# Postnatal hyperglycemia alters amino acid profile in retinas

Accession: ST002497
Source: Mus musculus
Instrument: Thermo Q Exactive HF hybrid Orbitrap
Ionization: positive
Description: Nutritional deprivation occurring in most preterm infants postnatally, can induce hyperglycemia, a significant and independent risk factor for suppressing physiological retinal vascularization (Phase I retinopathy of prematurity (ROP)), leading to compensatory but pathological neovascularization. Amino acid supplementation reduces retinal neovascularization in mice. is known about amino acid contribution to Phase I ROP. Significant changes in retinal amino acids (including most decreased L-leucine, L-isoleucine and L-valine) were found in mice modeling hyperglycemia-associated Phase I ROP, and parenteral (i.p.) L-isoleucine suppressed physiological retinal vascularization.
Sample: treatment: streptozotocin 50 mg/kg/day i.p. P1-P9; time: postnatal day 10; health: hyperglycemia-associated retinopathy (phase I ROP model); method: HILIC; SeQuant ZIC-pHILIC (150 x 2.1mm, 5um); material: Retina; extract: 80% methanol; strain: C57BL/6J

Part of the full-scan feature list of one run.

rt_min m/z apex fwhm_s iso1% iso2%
14.43 710.6513 8.2e4 26 - -
14.43 592.9335 6.3e4 10 - -
14.43 677.6382 5.4e4 15 - -
14.43 353.4261 4.7e4 26 - -
14.43 279.1587 4.0e4 16 - -
14.45 710.0784 5.0e5 40 - -
14.45 88.0763 2.4e5 32 - -
14.45 636.1450 2.1e5 15 - -
14.45 827.9235 2.1e5 13 141 -
14.45 828.4254 1.8e5 25 - -
14.45 590.0897 1.2e5 16 - -
14.45 484.2765 1.1e5 17 23 -
14.45 993.7063 8.9e4 10 - -
14.45 162.9842 5.7e4 40 - -
14.45 461.6191 5.1e4 17 - -
14.45 628.3138 4.9e4 23 - -
14.45 102.0556 4.7e4 23 - -
14.45 88.3561 4.5e4 21 - -
14.45 279.2505 4.1e4 23 - -
14.45 182.0841 4.0e4 30 - -
14.45 270.0580 3.8e4 10 - -
14.47 621.6958 1.8e5 13 - -
14.47 103.8157 1.1e5 7 - -
14.47 148.0965 6.1e4 23 - -
14.47 844.2516 4.9e4 19 - -
14.47 628.3252 4.8e4 17 - -
14.47 226.1926 4.1e4 21 - -
14.47 755.0911 4.0e4 20 - -
14.50 710.3649 3.2e5 28 - -
14.50 248.0761 1.2e5 14 - -
14.50 104.3996 1.1e5 22 - -
14.50 594.4363 7.1e4 14 - -
14.50 904.7787 5.9e4 19 - -
14.50 353.4303 5.1e4 13 - -
14.50 710.7926 5.0e4 19 - -
14.50 734.1115 4.8e4 12 - -
14.50 677.0704 4.2e4 9 - -
14.50 186.9369 4.2e4 17 - -
14.52 308.0806 4.5e5 17 29 -
14.52 290.1454 4.4e5 14 8 -
14.52 828.0908 2.3e5 22 55 -
14.52 709.6489 2.0e5 10 - -
14.52 679.0688 1.1e5 10 - -
14.52 637.1363 9.5e4 15 - -
14.52 657.1493 9.3e4 14 - -
14.52 844.4175 7.1e4 16 - -
14.52 724.0722 6.3e4 12 - -
14.52 214.0989 5.4e4 26 - -
14.52 678.7807 4.5e4 16 - -
14.52 301.1690 3.9e4 7 - -
14.55 304.1612 3.6e5 14 12 -
14.55 249.0713 2.1e5 14 - -
14.55 109.0763 1.5e5 33 - -
14.55 104.1814 1.2e5 17 - -
14.55 104.0342 9.9e4 20 - -
14.55 104.0933 9.0e4 30 - -
14.55 116.1073 8.5e4 29 - -
14.55 484.1165 8.0e4 17 - -
14.55 86.0971 6.7e4 29 - -
14.55 127.1059 6.3e4 29 - -
14.55 104.0364 5.8e4 7 - -
14.55 104.0116 5.8e4 14 - -
14.55 275.5669 5.1e4 14 - -
14.55 172.1160 4.9e4 19 - -
14.55 612.8816 4.8e4 11 - -
14.55 161.1283 4.6e4 21 - -
14.55 271.0532 4.5e4 15 - -
14.55 133.8414 3.9e4 27 - -
14.57 104.0501 2.0e5 8 - -
14.57 104.0307 1.6e5 10 - -
14.57 245.0765 1.1e5 14 - -
14.57 104.1229 9.3e4 11 - -
14.57 104.1371 7.7e4 23 - -
14.57 844.5845 7.1e4 8 - -
14.57 104.2031 6.0e4 26 - -
14.57 100.1128 5.8e4 17 - -
14.57 104.1354 5.3e4 25 - -
14.57 104.1385 5.3e4 20 - -
14.57 104.0788 5.2e4 23 - -
14.57 613.4317 4.6e4 13 - -
14.59 104.1457 3.8e5 17 - -
14.59 103.8140 1.1e5 20 - -
14.59 104.4018 9.7e4 5 - -
14.59 844.7515 6.1e4 5 - -
14.59 285.0688 4.3e4 10 - -
14.59 97.0767 4.2e4 13 - -
14.61 276.1551 2.8e5 12 16 -
14.61 388.1094 1.1e5 9 38 -
14.61 723.9308 8.6e4 17 - -
14.61 556.1378 7.7e4 11 - -
14.61 106.0864 5.1e4 16 - -
14.64 711.1266 3.2e5 18 27 13
14.64 733.1083 1.2e5 14 - -
14.64 621.0686 9.9e4 7 - -
14.64 462.1941 7.6e4 16 - -
14.64 617.6977 5.7e4 8 - -
14.64 930.6364 5.1e4 7 - -
14.66 278.5722 6.7e4 13 - -
14.66 502.0021 5.7e4 22 - -
14.66 222.7959 5.1e4 11 - -
